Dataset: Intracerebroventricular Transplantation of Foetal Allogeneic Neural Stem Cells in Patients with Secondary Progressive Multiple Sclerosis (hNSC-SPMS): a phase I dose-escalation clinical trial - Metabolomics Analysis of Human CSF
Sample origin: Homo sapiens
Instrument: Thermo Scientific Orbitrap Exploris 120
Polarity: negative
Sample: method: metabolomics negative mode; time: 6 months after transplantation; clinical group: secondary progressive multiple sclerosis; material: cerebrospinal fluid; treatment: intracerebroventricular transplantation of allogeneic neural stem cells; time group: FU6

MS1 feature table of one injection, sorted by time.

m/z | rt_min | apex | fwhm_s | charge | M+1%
389.077 | 2.70 | 4.8e5 | 2 | 1 | 27
431.033 | 2.70 | 3.1e5 | 3 | 1 | 27
392.309 | 2.70 | 2.9e5 | 11 | - | -
315.058 | 2.70 | 1.7e5 | 1 | - | -
884.112 | 2.70 | 1.0e5 | 2 | - | -
351.203 | 2.70 | 9.8e4 | 4 | - | -
647.110 | 2.70 | 9.5e4 | 3 | - | -
146.035 | 2.70 | 8.7e4 | 5 | - | -
877.509 | 2.70 | 7.5e4 | 3 | - | -
649.089 | 2.70 | 2.4e5 | 1 | - | -
651.086 | 2.70 | 2.3e5 | 1 | - | -
595.102 | 2.70 | 2.1e5 | 3 | - | -
597.081 | 2.70 | 1.9e5 | 2 | - | -
655.068 | 2.70 | 9.5e4 | 4 | - | -
597.099 | 2.70 | 8.4e4 | 1 | - | -
80.002 | 2.70 | 6.0e4 | 8 | - | -
717.105 | 2.71 | 1.2e6 | 2 | 1 | 52
789.035 | 2.71 | 6.3e5 | 1 | 1 | 74
761.131 | 2.71 | 1.1e5 | 1 | - | -
525.059 | 2.71 | 8.8e4 | 1 | - | -
821.566 | 2.71 | 8.7e4 | 4 | - | -
521.083 | 2.72 | 8.6e5 | 2 | 1 | 42
609.154 | 2.72 | 2.4e5 | 4 | - | -
93.021 | 2.72 | 1.4e5 | 7 | - | -
672.149 | 2.72 | 1.3e5 | 5 | - | -
721.146 | 2.72 | 1.1e5 | 5 | - | -
831.595 | 2.72 | 6.5e4 | 2 | - | -
351.052 | 2.72 | 6.4e4 | 4 | - | -
331.159 | 2.72 | 1.3e5 | 1 | - | -
441.263 | 2.72 | 1.1e5 | 2 | - | -
876.506 | 2.72 | 1.1e5 | 6 | - | -
291.200 | 2.72 | 8.3e4 | 4 | - | -
902.522 | 2.72 | 8.2e4 | 2 | - | -
207.106 | 2.72 | 6.3e4 | 3 | - | -
645.130 | 2.73 | 4.7e5 | 5 | 1 | 59
954.123 | 2.73 | 1.8e5 | 4 | - | -
353.228 | 2.73 | 1.5e5 | 1 | - | -
536.381 | 2.73 | 1.4e5 | 3 | - | -
241.073 | 2.73 | 9.7e4 | 2 | - | -
387.293 | 2.73 | 8.8e4 | 4 | - | -
317.107 | 2.73 | 7.3e4 | 3 | - | -
585.528 | 2.73 | 7.1e4 | 2 | - | -
896.184 | 2.73 | 8.9e5 | 5 | 1 | 76
351.231 | 2.73 | 4.9e5 | 1 | - | -
463.328 | 2.73 | 4.6e5 | 1 | 1 | 26
323.190 | 2.73 | 4.2e5 | 1 | - | -
361.260 | 2.73 | 3.8e5 | 1 | - | -
701.594 | 2.73 | 3.4e5 | 1 | 1 | 37
439.283 | 2.73 | 2.9e5 | 2 | - | -
303.233 | 2.73 | 2.4e5 | 1 | - | -
309.205 | 2.73 | 2.1e5 | 1 | - | -
449.312 | 2.73 | 1.7e5 | 1 | - | -
635.474 | 2.73 | 1.3e5 | 1 | - | -
657.102 | 2.73 | 1.1e5 | 2 | - | -
669.175 | 2.73 | 7.9e4 | 2 | - | -
133.992 | 2.73 | 7.1e4 | 6 | - | -
648.111 | 2.73 | 7.0e4 | 2 | - | -
157.087 | 2.73 | 6.8e4 | 4 | - | -
375.042 | 2.73 | 6.7e4 | 2 | - | -
509.261 | 2.73 | 6.0e4 | 2 | - | -
72.993 | 2.73 | 5.9e4 | 3 | - | -
785.054 | 2.73 | 2.1e5 | 2 | 1 | 61
817.156 | 2.73 | 7.0e4 | 2 | - | -
113.989 | 2.73 | 5.9e4 | 4 | - | -
899.183 | 2.74 | 3.0e5 | 3 | 1 | 51
266.151 | 2.74 | 7.2e4 | 4 | - | -
579.070 | 2.74 | 6.6e4 | 4 | - | -
141.017 | 2.74 | 1.2e6 | 3 | - | -
126.905 | 2.74 | 7.2e5 | 17 | - | -
685.115 | 2.74 | 1.4e5 | 3 | 1 | 64
613.076 | 2.74 | 1.2e5 | 2 | - | -
163.040 | 2.74 | 7.8e4 | 3 | - | -
89.042 | 2.74 | 7.4e4 | 1 | - | -
132.868 | 2.75 | 8.9e5 | 11 | - | -
300.026 | 2.75 | 6.6e5 | 2 | - | -
725.087 | 2.75 | 2.3e5 | 1 | - | -
727.085 | 2.75 | 1.9e5 | 1 | - | -
610.154 | 2.75 | 1.3e5 | 4 | 1 | 61
749.134 | 2.75 | 1.3e5 | 3 | - | -
226.025 | 2.75 | 8.6e4 | 5 | - | -
739.103 | 2.75 | 8.3e4 | 2 | - | -
797.127 | 2.75 | 7.8e4 | 2 | - | -
838.186 | 2.75 | 7.2e4 | 3 | - | -
156.912 | 2.75 | 6.4e4 | 4 | - | -
952.126 | 2.75 | 2.5e5 | 4 | - | -
315.058 | 2.75 | 2.0e5 | 2 | - | -
279.164 | 2.75 | 7.7e4 | 8 | - | -
633.058 | 2.76 | 9.1e5 | 2 | 1 | 47
953.124 | 2.76 | 2.5e5 | 4 | - | -
660.077 | 2.76 | 1.2e5 | 2 | - | -
298.051 | 2.76 | 1.1e5 | 2 | - | -
661.077 | 2.76 | 9.7e4 | 1 | - | -
584.079 | 2.76 | 1.1e6 | 1 | 1 | 37
561.053 | 2.76 | 5.1e5 | 1 | 1 | 26
639.019 | 2.76 | 1.5e5 | 1 | - | -
91.022 | 2.77 | 1.3e6 | 4 | - | -
225.025 | 2.77 | 8.6e5 | 4 | - | -
302.985 | 2.77 | 7.2e5 | 1 | - | -
878.216 | 2.77 | 3.4e5 | 2 | - | -
435.046 | 2.77 | 2.7e5 | 1 | - | -
